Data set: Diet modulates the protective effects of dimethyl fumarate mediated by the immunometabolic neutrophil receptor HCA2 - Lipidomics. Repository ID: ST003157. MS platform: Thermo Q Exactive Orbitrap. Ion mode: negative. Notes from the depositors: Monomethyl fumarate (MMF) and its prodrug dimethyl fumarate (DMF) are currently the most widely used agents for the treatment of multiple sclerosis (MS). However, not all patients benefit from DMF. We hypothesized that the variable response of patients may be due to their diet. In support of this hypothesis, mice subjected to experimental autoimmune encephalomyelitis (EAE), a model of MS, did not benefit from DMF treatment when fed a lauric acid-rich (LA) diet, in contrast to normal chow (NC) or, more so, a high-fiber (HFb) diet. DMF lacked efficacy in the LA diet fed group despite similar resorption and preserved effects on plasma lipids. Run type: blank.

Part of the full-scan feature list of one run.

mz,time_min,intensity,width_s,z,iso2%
502.780,33.94,1.8e4,27,-,-
553.804,33.94,1.8e4,9,-,-
837.750,33.94,1.4e4,12,-,-
740.895,33.96,2.1e4,23,-,-
767.868,33.96,2.1e4,9,-,-
634.889,33.96,2.0e4,7,-,-
872.805,33.96,1.9e4,17,-,-
633.824,33.96,1.8e4,16,-,-
770.864,33.96,1.7e4,9,-,-
940.792,33.96,1.7e4,13,-,-
760.779,33.98,2.2e4,49,-,-
986.879,33.98,1.7e4,12,-,-
383.982,33.98,1.7e4,16,-,-
1250.708,34.00,2.2e4,17,-,-
1025.854,34.00,1.5e4,15,-,-
1270.766,34.03,2.6e4,27,-,-
600.854,34.03,2.4e4,106,-,-
1211.993,34.03,2.4e4,99,-,-
519.150,34.03,2.0e4,49,-,-
1365.976,34.03,1.8e4,11,-,-
379.156,34.03,1.7e4,15,-,-
695.402,34.05,2.1e4,53,-,-
647.862,34.05,1.9e4,12,-,-
785.574,34.05,1.9e4,15,-,-
846.585,34.05,1.6e4,7,-,-
1305.111,34.07,2.5e4,23,-,-
628.890,34.07,2.2e4,76,-,-
692.447,34.07,2.2e4,21,-,-
719.483,34.07,2.1e4,9,-,-
673.413,34.07,2.0e4,38,-,-
723.433,34.07,2.0e4,13,-,-
720.825,34.07,1.8e4,28,-,-
916.631,34.09,2.7e4,13,-,-
1038.819,34.09,2.6e4,17,-,-
1112.819,34.09,2.3e4,13,-,-
430.067,34.09,2.2e4,8,-,-
976.765,34.09,2.2e4,43,-,-
783.105,34.09,2.2e4,40,-,-
1194.995,34.09,2.0e4,17,-,-
936.345,34.09,1.9e4,12,-,-
1052.831,34.09,1.7e4,9,-,-
1155.929,34.12,2.6e4,96,-,-
719.860,34.12,2.4e4,5,-,-
1060.760,34.12,2.3e4,20,-,-
604.919,34.14,2.1e4,53,-,-
744.492,34.14,2.1e4,10,-,-
837.751,34.14,1.8e4,9,3,-
568.840,34.14,1.7e4,12,-,-
766.920,34.14,1.7e4,16,-,-
1150.800,34.16,2.8e4,48,-,-
821.498,34.16,2.5e4,9,-,-
497.169,34.16,2.5e4,433,-,-
1306.114,34.16,2.4e4,73,-,-
1163.805,34.16,2.3e4,14,-,-
818.833,34.16,2.2e4,28,-,-
864.919,34.16,1.6e4,10,-,-
582.788,34.16,1.4e4,9,-,-
380.885,34.18,2.1e4,21,-,-
923.824,34.18,1.8e4,7,-,-
633.788,34.18,1.8e4,33,-,-
845.588,34.21,2.5e4,36,-,-
656.716,34.21,2.4e4,19,-,-
701.776,34.21,2.0e4,17,-,-
636.827,34.21,1.8e4,11,-,-
902.839,34.23,2.6e4,25,-,-
634.889,34.23,1.9e4,8,-,-
669.368,34.23,1.8e4,5,-,-
458.001,34.23,1.6e4,19,-,-
736.830,34.25,2.4e4,48,-,-
702.876,34.25,2.0e4,11,-,-
834.363,34.25,1.8e4,15,-,-
780.878,34.27,2.1e4,24,-,-
808.835,34.27,1.6e4,9,-,-
861.827,34.29,2.8e4,16,-,-
439.102,34.29,2.6e4,200,-,-
380.921,34.29,2.6e4,39,-,-
1071.821,34.29,2.6e4,56,-,-
572.852,34.29,2.4e4,19,-,-
856.800,34.29,1.9e4,16,-,-
956.710,34.29,1.6e4,19,-,-
1138.927,34.31,2.1e4,10,-,-
671.882,34.31,2.1e4,28,-,-
448.909,34.31,1.9e4,32,-,-
662.382,34.31,1.9e4,25,-,-
663.848,34.31,1.9e4,21,-,-
959.711,34.31,1.8e4,15,-,-
430.067,34.31,1.8e4,8,-,-
924.787,34.34,2.1e4,37,-,-
1408.736,34.34,2.0e4,15,-,-
944.853,34.34,1.5e4,5,-,-
651.366,34.36,2.6e4,67,-,-
804.817,34.36,2.2e4,23,-,-
682.857,34.36,2.1e4,17,-,-
465.787,34.36,2.0e4,28,-,-
964.743,34.36,1.9e4,13,-,-
516.796,34.36,1.9e4,17,-,-
1267.052,34.36,1.8e4,13,-,-
473.091,34.38,2.6e4,201,-,-
469.781,34.38,2.5e4,80,-,-
718.445,34.38,2.4e4,10,-,-
